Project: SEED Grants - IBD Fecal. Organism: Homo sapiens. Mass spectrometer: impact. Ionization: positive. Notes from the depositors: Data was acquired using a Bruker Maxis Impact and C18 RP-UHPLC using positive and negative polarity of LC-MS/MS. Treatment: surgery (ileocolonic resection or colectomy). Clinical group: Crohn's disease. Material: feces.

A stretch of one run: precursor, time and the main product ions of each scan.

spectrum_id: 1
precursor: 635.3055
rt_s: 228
peaks:
  343.1673: 999
  344.1693: 221
  345.1750: 38
  468.2433: 36
  510.2223: 70
  511.2292: 92
  633.3388: 52
  635.3129: 207

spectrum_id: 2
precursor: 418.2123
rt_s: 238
peaks:
  180.1011: 123
  249.1300: 54
  294.1349: 999
  295.1404: 187

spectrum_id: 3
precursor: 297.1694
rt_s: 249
peaks:
  110.0591: 263
  120.0779: 82
  124.0751: 335
  125.0824: 154
  126.0895: 156
  132.0788: 53
  136.0738: 266
  162.0875: 54
  164.0694: 301
  166.0845: 103
  178.0877: 57
  211.1215: 377
  212.1291: 185
  224.1273: 72
  225.1356: 191
  226.1484: 91
  239.1518: 69
  269.1283: 119
  270.1349: 197
  271.1433: 105
  272.1501: 55
  283.1424: 131
  284.1483: 76
  285.1582: 999
  286.1610: 137

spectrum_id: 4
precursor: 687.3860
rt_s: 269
peaks:
  295.1421: 47
  437.2159: 83
  490.2814: 395
  491.2811: 105
  561.2943: 63
  563.3076: 414
  564.3149: 139
  565.3141: 47
  602.0127: 51
  622.0268: 74
  685.3723: 90
  687.3856: 999

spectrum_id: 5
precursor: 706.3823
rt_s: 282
peaks:
  220.0975: 37
  289.1178: 195
  291.1358: 46
  343.1653: 330
  344.1720: 633
  345.1760: 112
  414.1898: 38
  416.2162: 74
  417.2230: 34
  468.2498: 273
  469.2542: 307
  470.2581: 114
  579.2836: 49
  591.3167: 44
  592.3187: 51
  593.3335: 999
  594.3402: 386
  595.3346: 60
  644.0030: 85

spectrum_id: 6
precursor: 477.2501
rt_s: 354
peaks:
  395.2265: 54
  413.2367: 136
  414.2357: 76
  431.2472: 448
  432.2493: 141
  449.2558: 999
  450.2601: 277
  467.2645: 116
  468.2738: 35

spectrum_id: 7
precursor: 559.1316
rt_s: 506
peaks:
  184.8871: 51
  559.1315: 999

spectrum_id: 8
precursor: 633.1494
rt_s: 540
peaks:
  224.0643: 34
  357.0679: 42
  633.1524: 999

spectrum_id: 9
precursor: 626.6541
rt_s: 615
peaks:
  190.9000: 87
  191.9004: 22
  247.9283: 19
  269.9345: 20
  287.9470: 27
  289.9439: 19
  351.9557: 25
  352.9555: 32
  353.9543: 18
  354.9527: 19
  393.9697: 37
  394.9731: 40
  416.9764: 19
  456.9893: 35
  475.9985: 20
  477.0036: 23
  477.9866: 44
  478.9855: 43
  539.9993: 35
  541.0069: 161
  542.0111: 82
  559.0182: 64
  560.0203: 28
  622.0258: 46
  623.0300: 999
  624.0323: 796
  624.4203: 31
  625.0406: 77

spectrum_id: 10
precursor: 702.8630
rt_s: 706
peaks:
  90.9756: 94
  156.9851: 55
  158.9639: 305
  226.9497: 999
  294.9372: 126
  362.9297: 126

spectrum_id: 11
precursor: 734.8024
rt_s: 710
peaks:
  90.9776: 91
  156.9862: 63
  158.9637: 306
  226.9507: 999
  292.9559: 42
  294.9404: 71
  362.9266: 103
  430.9122: 43

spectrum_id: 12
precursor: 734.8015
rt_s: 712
peaks:
  90.9734: 52
  158.9631: 277
  226.9501: 999
  227.9582: 65
  294.9398: 118
  362.9247: 59
